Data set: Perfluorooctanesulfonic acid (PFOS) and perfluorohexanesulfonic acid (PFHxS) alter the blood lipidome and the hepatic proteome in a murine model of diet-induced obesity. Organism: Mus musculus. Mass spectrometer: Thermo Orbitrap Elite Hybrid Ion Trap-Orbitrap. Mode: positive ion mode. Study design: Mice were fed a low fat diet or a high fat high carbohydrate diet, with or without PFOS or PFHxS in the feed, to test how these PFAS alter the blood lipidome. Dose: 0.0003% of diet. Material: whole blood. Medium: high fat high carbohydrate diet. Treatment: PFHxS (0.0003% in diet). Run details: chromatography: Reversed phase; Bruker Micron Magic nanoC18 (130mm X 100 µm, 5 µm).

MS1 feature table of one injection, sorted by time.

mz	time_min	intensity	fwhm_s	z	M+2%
458.099	34.48	1.5e3	135	-	-
627.243	34.48	1.5e3	44	-	-
427.088	34.48	1.5e3	86	-	-
423.148	34.48	1.3e3	58	-	-
383.026	34.48	1.3e3	155	-	-
618.338	34.48	1.2e3	15	-	-
428.197	34.48	1.2e3	86	-	-
614.385	34.48	1.2e3	23	-	-
463.303	34.48	1.1e3	78	-	-
517.101	34.48	1.1e3	69	-	-
608.354	34.48	1.1e3	28	-	-
508.281	34.48	1.0e3	24	-	-
675.438	34.48	9.5e2	13	-	-
391.173	34.48	8.2e2	20	-	-
473.076	34.52	4.8e3	124	-	-
563.088	34.52	4.1e3	169	-	-
417.039	34.52	2.9e3	19	-	-
407.241	34.52	2.0e3	158	-	-
702.438	34.52	1.7e3	136	-	-
600.328	34.52	1.5e3	172	-	-
733.467	34.52	1.5e3	35	-	-
441.104	34.52	1.4e3	147	-	-
584.334	34.52	1.3e3	133	-	-
689.441	34.52	1.3e3	140	-	-
536.201	34.52	1.3e3	17	-	-
473.057	34.52	1.2e3	160	-	-
658.914	34.52	1.2e3	159	-	-
515.086	34.52	1.1e3	48	-	-
405.261	34.52	1.0e3	51	-	-
400.057	34.52	1.0e3	140	-	-
631.352	34.52	1.0e3	17	-	-
443.084	34.52	9.9e2	31	-	-
353.070	34.52	7.9e2	13	-	-
760.199	34.56	1.3e4	64	1	44
850.249	34.56	5.4e3	58	-	-
852.247	34.56	3.2e3	59	-	-
368.103	34.56	2.9e3	18	-	-
367.085	34.56	2.3e3	89	-	-
766.154	34.56	2.2e3	83	-	-
373.198	34.56	1.5e3	105	-	-
680.927	34.56	1.4e3	141	-	-
834.218	34.56	1.2e3	60	-	-
764.196	34.56	9.6e2	30	-	-
765.154	34.60	2.8e3	67	-	-
558.317	34.60	2.2e3	166	-	-
639.087	34.60	1.1e3	20	-	-
565.087	34.60	9.5e2	19	-	-
417.282	34.67	1.6e3	15	-	-
677.915	34.67	1.1e3	69	-	-
611.248	34.72	8.1e3	39	1	-
449.167	34.77	1.7e4	27	1	-
443.150	34.77	1.4e4	22	1	-
350.144	34.77	3.9e3	20	-	-
373.104	34.77	3.3e3	63	-	-
581.103	34.77	1.4e3	38	-	-
387.088	34.80	3.7e3	20	-	-
381.188	34.80	3.6e3	105	-	-
379.121	34.80	2.4e3	102	-	-
361.234	34.80	1.8e3	192	-	-
722.503	34.80	1.0e3	35	-	-
489.106	34.85	6.9e3	110	-	-
416.196	34.85	1.8e3	29	-	-
503.084	34.85	1.5e3	82	-	-
375.078	34.85	1.1e3	22	-	-
419.315	34.85	8.0e2	27	-	-
435.133	34.92	3.2e3	15	-	-
924.267	34.92	2.7e3	29	-	-
925.268	34.92	2.6e3	34	1	-
502.086	34.92	1.3e3	71	-	-
413.007	34.92	1.1e3	50	-	-
543.099	34.92	1.0e3	33	-	-
463.221	34.92	9.3e2	20	-	-
535.969	34.92	8.8e2	14	-	-
998.286	34.96	2.9e3	67	1	71
393.014	34.96	2.0e3	15	-	-
908.236	34.96	2.0e3	82	-	-
476.181	34.96	1.9e3	70	-	-
538.148	34.96	1.7e3	112	-	-
616.880	34.96	1.4e3	36	2	-
530.139	34.96	1.4e3	67	-	-
698.467	34.96	1.2e3	211	-	-
527.158	34.96	9.9e2	35	-	-
524.274	35.00	2.2e3	97	-	-
608.367	35.00	1.8e3	36	-	-
674.406	35.00	1.8e3	63	2	-
403.175	35.00	1.8e3	15	-	-
630.380	35.00	1.6e3	55	2	-
671.897	35.00	1.5e3	46	-	-
625.393	35.00	1.2e3	25	-	-
434.082	35.00	1.2e3	76	-	-
383.168	35.00	9.7e2	25	-	-
532.113	35.05	4.9e3	11	-	-
638.893	35.05	2.4e3	35	2	-
652.392	35.05	2.3e3	27	2	-
682.919	35.05	2.2e3	27	2	-
660.164	35.05	2.0e3	97	-	-
669.419	35.05	1.4e3	28	-	-
594.867	35.05	1.3e3	22	-	-
693.910	35.05	1.3e3	24	-	-
718.433	35.05	1.2e3	25	2	-
